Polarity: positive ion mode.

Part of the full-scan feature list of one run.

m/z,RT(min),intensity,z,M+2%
890.514,0.79,3.2e2,-,-
968.512,0.79,3.0e2,-,-
1058.442,0.79,2.4e2,-,-
892.514,0.79,2.4e2,-,-
720.621,0.79,2.2e2,-,-
1056.461,0.79,2.0e2,-,-
636.657,0.79,1.9e2,-,-
122.924,0.79,1.1e3,-,-
124.926,0.79,2.5e2,-,-
640.626,0.79,2.3e2,-,-
838.552,0.79,2.3e2,-,-
294.848,0.79,1.4e2,-,-
418.736,0.80,2.8e2,-,-
792.566,0.80,1.6e2,-,-
1044.465,0.80,1.2e2,-,-
251.032,0.81,1.5e3,-,-
181.964,0.81,8.0e2,-,-
112.898,0.81,4.4e2,-,-
418.958,0.81,2.9e2,-,-
448.749,0.81,2.4e2,-,-
114.896,0.81,2.2e2,-,-
222.991,0.82,1.3e3,-,-
208.975,0.82,6.9e2,-,-
213.076,0.82,6.0e2,-,-
196.052,0.82,1.3e2,-,-
176.126,0.83,3.4e2,-,-
139.917,0.83,2.8e2,-,-
222.035,0.83,1.3e2,-,-
130.048,0.85,5.3e2,-,-
147.078,0.85,3.8e2,-,-
174.897,0.85,1.8e2,-,-
104.102,0.85,6.5e2,-,-
148.062,0.86,3.7e2,-,-
455.121,0.89,3.4e2,-,-
263.017,0.91,6.8e2,-,-
323.077,0.91,2.5e2,-,-
517.011,0.91,2.3e2,-,-
458.191,0.92,7.3e2,-,-
117.074,0.92,2.4e2,-,-
1201.264,0.92,1.2e2,-,-
382.086,0.93,6.9e2,-,-
723.206,0.93,6.6e2,1,18
383.083,0.93,5.5e2,1,-
325.115,0.93,3.7e2,-,-
279.051,0.93,2.9e2,-,-
261.041,0.93,2.5e2,-,-
127.043,0.93,2.0e2,-,-
441.103,0.93,1.9e2,-,-
343.128,0.93,1.8e2,-,-
145.052,0.93,1.7e2,-,-
448.171,0.93,1.5e2,-,-
739.172,0.93,1.4e2,-,-
360.154,0.93,1.4e2,-,-
1066.332,0.93,1.3e2,-,-
784.234,0.93,1.3e2,-,-
543.137,0.94,6.1e2,1,12
244.094,0.94,4.7e2,-,-
664.126,0.94,3.9e2,1,-
482.111,0.94,2.2e2,-,-
337.094,0.94,1.8e2,-,-
124.041,0.94,1.7e2,-,-
837.142,0.94,1.4e2,-,-
163.064,0.94,1.2e2,-,-
465.972,0.96,1.4e2,-,-
348.055,0.97,2.1e2,1,-
118.088,0.99,1.3e2,-,-
308.092,1.18,8.9e2,-,-
318.044,1.18,1.3e2,-,-
141.961,1.24,1.4e2,1,-
118.087,1.29,2.3e2,-,-
130.086,1.30,3.0e2,-,-
277.036,1.30,1.3e2,-,-
308.083,1.47,2.0e3,-,-
179.050,1.47,3.2e2,1,-
974.224,1.47,1.2e2,-,-
309.098,1.48,5.5e2,-,-
310.094,1.48,3.2e2,1,-
233.062,1.49,1.3e2,1,-
664.124,1.51,1.4e2,-,-
482.114,1.51,2.1e2,-,-
318.044,1.59,1.9e2,-,-
280.088,1.60,1.9e2,-,-
333.000,1.61,2.1e2,-,-
118.033,1.62,4.5e2,1,7
334.006,1.63,1.6e2,-,-
130.043,1.65,1.3e2,-,-
211.968,1.68,1.6e2,-,-
326.971,1.69,1.9e2,-,-
228.970,1.69,1.3e2,-,-
141.961,1.77,1.4e2,1,27
332.136,1.83,5.7e2,1,-
470.115,1.84,1.4e2,-,-
307.080,1.88,5.5e2,2,-
613.167,1.89,3.1e2,1,-
182.083,1.89,2.7e2,-,-
484.122,1.89,1.9e2,-,-
308.089,1.89,1.7e2,-,-
165.057,1.89,1.6e2,-,-
132.102,1.97,3.1e2,1,-
121.066,2.00,1.3e2,-,-
147.049,2.04,1.3e2,-,-
132.102,2.06,3.8e2,-,-
158.964,2.16,1.9e2,-,-
113.966,2.16,1.5e2,1,13
180.091,2.18,1.7e2,-,-
1094.137,2.22,3.2e2,1,-
294.102,2.23,2.2e3,1,8
667.159,2.23,2.2e3,1,22
132.043,2.23,1.8e3,-,-
374.060,2.23,6.6e2,-,-
747.120,2.23,5.5e2,1,23
1040.217,2.23,3.9e2,1,40
134.047,2.23,2.1e2,1,-
132.330,2.23,2.0e2,-,-
1120.178,2.23,1.7e2,1,-
1413.281,2.23,1.5e2,1,70
133.054,2.24,2.5e2,-,-
960.266,2.24,2.3e2,1,34
720.074,2.25,1.2e2,-,-
316.004,2.26,2.0e2,1,-
691.121,2.26,1.8e2,1,25
721.081,2.26,1.4e2,1,53
427.981,2.27,2.1e2,-,-
348.023,2.27,1.9e2,-,-
347.016,2.28,2.9e2,-,-
538.134,2.31,7.4e2,1,14
226.071,2.40,4.9e2,1,-
209.048,2.40,1.4e2,-,-
210.077,2.43,4.7e2,-,-
141.961,2.46,1.2e2,-,-
127.041,2.53,1.2e2,1,-
240.052,2.55,4.0e2,-,-
120.080,2.57,5.4e2,-,-
158.084,2.64,1.5e2,-,-
370.002,2.65,1.7e2,-,-
220.119,2.70,2.2e2,1,-
125.025,2.74,1.8e2,-,-
238.096,2.82,4.7e2,-,-
400.148,2.82,5.6e2,1,-
453.063,2.82,2.3e2,1,-
534.027,2.82,2.0e2,1,45
188.112,2.83,3.1e2,1,-
192.144,2.90,1.8e2,-,-
146.065,2.92,2.9e2,-,-
361.034,2.93,2.0e2,-,-
158.964,3.08,2.2e2,-,-
113.966,3.21,1.6e2,-,-
191.036,3.22,1.4e2,-,-
188.071,3.24,4.3e2,-,-
205.100,3.25,1.8e2,-,-
202.126,3.34,7.1e2,1,-
907.288,3.34,6.8e2,1,33
494.125,3.34,4.0e2,-,-
548.046,3.34,3.1e2,1,31
987.246,3.34,2.1e2,1,39
414.160,3.35,2.7e3,-,-
862.237,3.35,1.5e3,1,28
369.114,3.35,9.6e2,1,-
415.171,3.35,7.4e2,-,-
416.166,3.35,4.7e2,-,-
253.116,3.35,4.6e2,-,-
381.144,3.35,3.9e2,1,17
254.110,3.35,3.6e2,-,-
817.187,3.35,3.6e2,1,24
498.174,3.35,3.2e2,1,13
184.119,3.35,2.8e2,-,-
942.196,3.35,1.8e2,-,-
207.057,3.36,1.2e3,-,-
130.065,3.36,4.4e2,-,-
502.991,3.37,2.3e2,1,41
422.029,3.37,2.1e2,1,16
207.065,3.43,3.1e2,-,-
440.045,3.43,1.5e2,1,-
249.090,3.49,2.6e2,1,11
113.966,3.52,1.5e2,-,-
757.227,3.54,1.5e2,-,-
279.136,3.57,2.2e2,-,-
277.168,3.62,3.3e2,1,-
369.121,3.69,1.8e2,-,-
741.237,3.74,2.8e3,1,10
595.175,3.74,6.8e2,1,-
433.115,3.74,4.6e2,-,-
434.124,3.74,1.4e2,-,-
440.154,3.74,1.4e2,1,-
182.067,3.75,2.4e2,-,-
477.997,3.75,1.3e2,-,-
398.187,3.81,1.3e2,-,-
440.045,3.82,4.3e2,-,-
224.072,3.82,2.3e2,-,-
409.118,3.82,1.3e2,1,-
225.074,3.83,1.4e3,-,-
664.119,3.83,5.5e2,-,-
665.126,3.83,4.3e2,1,-
208.075,3.83,3.9e2,-,-
607.152,3.83,3.6e2,2,-
635.165,3.83,3.4e2,1,-
441.051,3.83,3.4e2,1,11
827.184,3.83,3.4e2,1,22
790.289,3.83,3.2e2,1,-
404.159,3.83,3.2e2,-,-
387.132,3.83,2.8e2,1,-
826.174,3.83,2.6e2,-,-
795.245,3.83,2.4e2,1,35
226.084,3.83,2.3e2,1,-
800.213,3.83,2.0e2,2,-
411.093,3.83,1.8e2,-,-
425.090,3.83,1.8e2,-,-
487.058,3.83,1.6e2,1,-
673.132,3.83,1.5e2,-,-
175.042,3.83,1.3e2,-,-
378.028,3.83,1.2e2,-,-
386.125,3.84,3.5e2,-,-
399.124,3.87,8.3e2,1,12
237.071,3.87,6.6e2,1,-
160.077,3.87,4.2e2,1,-
533.004,3.87,2.2e2,-,-
452.037,3.88,1.3e2,-,-
209.156,3.91,2.1e2,1,-
193.127,3.92,2.8e2,-,-
207.064,3.97,7.4e2,-,-
404.159,3.97,5.4e2,1,-
225.078,3.97,4.4e2,1,-
440.046,3.97,3.4e2,-,-
611.170,3.97,2.5e2,1,-
441.053,3.97,2.5e2,-,-
208.072,3.97,1.5e2,-,-
418.176,3.97,1.5e2,1,-
425.089,3.97,1.5e2,-,-
224.072,3.97,1.3e2,-,-
411.088,3.97,1.3e2,-,-
386.123,3.97,1.3e2,-,-
757.233,3.98,5.7e2,1,16
207.140,4.01,2.6e2,-,-
209.157,4.01,1.7e2,-,-
757.232,4.10,1.4e2,-,-
1343.380,4.16,7.6e2,1,29
595.173,4.25,2.2e3,1,8
433.118,4.25,3.2e2,1,-
236.185,4.34,5.5e2,-,-
235.558,4.34,1.4e2,-,-
575.182,4.36,2.4e2,-,-
399.127,4.46,4.4e2,1,-
130.067,4.46,1.3e2,-,-
799.351,4.46,1.3e2,1,-
237.071,4.47,4.1e2,1,12
160.078,4.47,3.7e2,1,-
130.068,4.47,1.3e2,-,-
799.357,4.47,1.2e2,1,-
579.177,4.60,2.4e3,1,10
433.116,4.60,1.3e3,1,-
632.091,4.60,1.4e2,-,-
503.198,4.65,1.7e2,-,-
188.113,4.79,1.3e2,-,-
207.052,4.89,1.7e3,-,-
1075.186,4.89,1.3e3,1,33
1415.275,4.89,7.3e2,1,39
341.090,4.89,5.2e2,-,-
1045.225,4.89,4.8e2,1,25
1074.181,4.89,4.3e2,-,-
175.041,4.89,3.2e2,-,-
736.102,4.89,2.9e2,-,-
225.079,4.89,2.5e2,-,-
363.074,4.89,1.3e2,-,-
719.126,4.89,1.3e2,-,-
379.047,4.89,1.3e2,-,-
647.133,4.90,1.9e3,1,10
340.080,4.90,9.1e2,-,-
208.075,4.90,6.3e2,1,-
698.204,4.90,5.5e2,1,-
323.080,4.90,4.9e2,-,-
207.416,4.90,4.6e2,-,-
207.484,4.90,3.6e2,-,-
703.160,4.90,2.8e2,1,-
679.157,4.90,2.3e2,-,-
681.174,4.90,2.2e2,1,17
1385.312,4.90,1.8e2,1,35
680.166,4.90,1.7e2,-,-
1414.273,4.90,1.6e2,-,-
395.010,4.90,1.6e2,-,-
633.117,4.90,1.5e2,1,-
207.293,4.90,1.3e2,-,-
517.140,4.90,2.0e2,-,-
987.223,4.90,1.5e2,1,-
513.099,4.90,1.2e2,-,-
392.048,4.91,1.7e2,-,-
436.038,4.91,1.6e2,-,-
350.012,4.92,1.6e2,-,-
561.165,4.96,1.2e2,1,-
734.088,4.96,4.2e2,-,-
365.052,4.96,1.3e2,-,-
703.150,4.96,1.2e2,-,-
207.057,4.97,1.4e3,-,-
735.098,4.97,8.6e2,-,-
358.116,4.97,7.1e2,1,-
435.031,4.97,4.3e2,-,-
705.137,4.97,3.6e2,1,12
395.011,4.97,3.3e2,1,28
737.102,4.97,2.6e2,-,-
339.076,4.97,1.5e2,-,-
436.033,4.98,2.5e2,1,-
325.059,4.98,2.0e2,-,-
379.047,4.98,1.6e2,-,-
734.094,4.99,4.3e2,-,-
191.147,5.13,1.3e2,-,-
222.101,5.20,3.6e2,1,13
437.070,5.21,2.2e2,-,-
384.155,5.21,2.0e2,1,-
575.183,5.42,1.7e3,1,10
1202.418,5.42,2.3e2,1,29
465.102,5.42,1.3e2,1,-
592.188,5.43,2.4e2,1,-
207.068,5.43,1.5e2,-,-
207.071,5.44,1.4e2,-,-
575.184,5.68,2.0e2,-,-
202.128,5.70,2.3e2,-,-
369.121,5.73,7.1e2,1,7
207.068,5.73,1.4e2,1,-
592.186,5.74,1.7e2,1,13
451.083,5.89,3.2e2,1,-
532.050,5.89,2.0e2,1,50
236.116,5.90,6.5e2,1,14
138.131,5.90,1.3e2,-,-
398.172,5.91,3.9e2,1,15
575.185,6.17,1.8e2,-,-
130.969,6.93,1.3e2,-,-
158.964,7.79,3.0e2,-,-
418.229,8.90,2.5e2,1,-
387.183,8.90,1.1e3,-,-
105.072,8.90,1.5e2,-,-
388.190,8.93,3.3e2,1,4
404.213,8.93,1.6e2,1,-
528.421,12.25,1.3e2,-,-
484.393,12.30,1.5e2,1,-
149.027,12.83,1.7e2,1,-
182.970,13.61,1.2e2,-,-
182.968,13.84,1.2e2,-,-
184.990,13.88,1.3e2,-,-
184.991,13.93,1.3e2,-,-
182.969,14.03,1.3e2,-,-
658.523,14.06,1.3e2,1,-
570.469,14.12,1.3e2,-,-
614.496,14.12,1.3e2,1,-
526.442,14.20,1.3e2,-,-
182.968,14.56,1.5e2,1,-
182.971,14.68,1.5e2,-,-
182.969,14.93,1.6e2,-,-
282.283,14.98,2.9e2,-,-
621.281,15.14,1.1e3,1,10
620.274,15.14,5.6e2,-,-
141.989,15.21,1.3e2,-,-
508.490,15.22,1.3e2,-,-
482.452,15.24,1.7e2,-,-
494.481,15.24,1.3e2,-,-
143.965,15.26,1.7e2,-,-
111.018,15.26,8.9e2,-,-
112.018,15.26,5.0e2,-,-
100.511,15.26,3.0e2,-,-
184.990,15.26,2.7e2,-,-
140.999,15.26,1.4e2,-,-
139.991,15.27,3.4e2,-,-
182.976,15.27,2.5e2,-,-
223.993,15.27,1.4e2,-,-
494.475,15.27,1.2e2,-,-
111.524,15.29,2.0e2,-,-
528.426,15.33,1.5e2,-,-
594.285,15.33,1.4e2,-,-
186.983,15.35,1.5e2,-,-
593.289,15.36,3.2e2,-,-
110.021,15.36,1.6e2,-,-
593.285,15.40,3.2e2,-,-
466.428,15.41,1.4e2,-,-
496.482,15.42,1.6e2,-,-
440.368,15.42,1.4e2,-,-
614.511,15.46,1.3e2,-,-
506.476,15.47,1.3e2,-,-
614.502,15.47,1.2e2,1,-
494.475,15.48,1.4e2,1,-
534.510,15.52,1.5e2,-,-
480.453,15.53,1.3e2,-,-
496.486,15.55,1.6e2,-,-
440.372,15.57,1.5e2,-,-
482.469,15.63,1.2e2,-,-
520.494,15.65,1.5e2,-,-
494.473,15.65,1.3e2,-,-
548.525,15.67,1.5e2,-,-
546.509,15.69,1.3e2,-,-
658.528,15.69,1.2e2,-,-
141.964,15.69,2.7e2,-,-
508.492,15.69,1.6e2,-,-
338.347,15.69,1.4e2,-,-
524.522,15.70,1.6e2,-,-
484.397,15.71,1.7e2,-,-
522.509,15.72,1.9e2,-,-
572.484,15.73,1.7e2,-,-
454.397,15.73,1.5e2,-,-
614.506,15.75,1.5e2,-,-
566.573,15.77,1.5e2,-,-
498.409,15.78,1.2e2,-,-
548.525,15.79,1.8e2,1,-
552.557,15.81,1.9e2,-,-
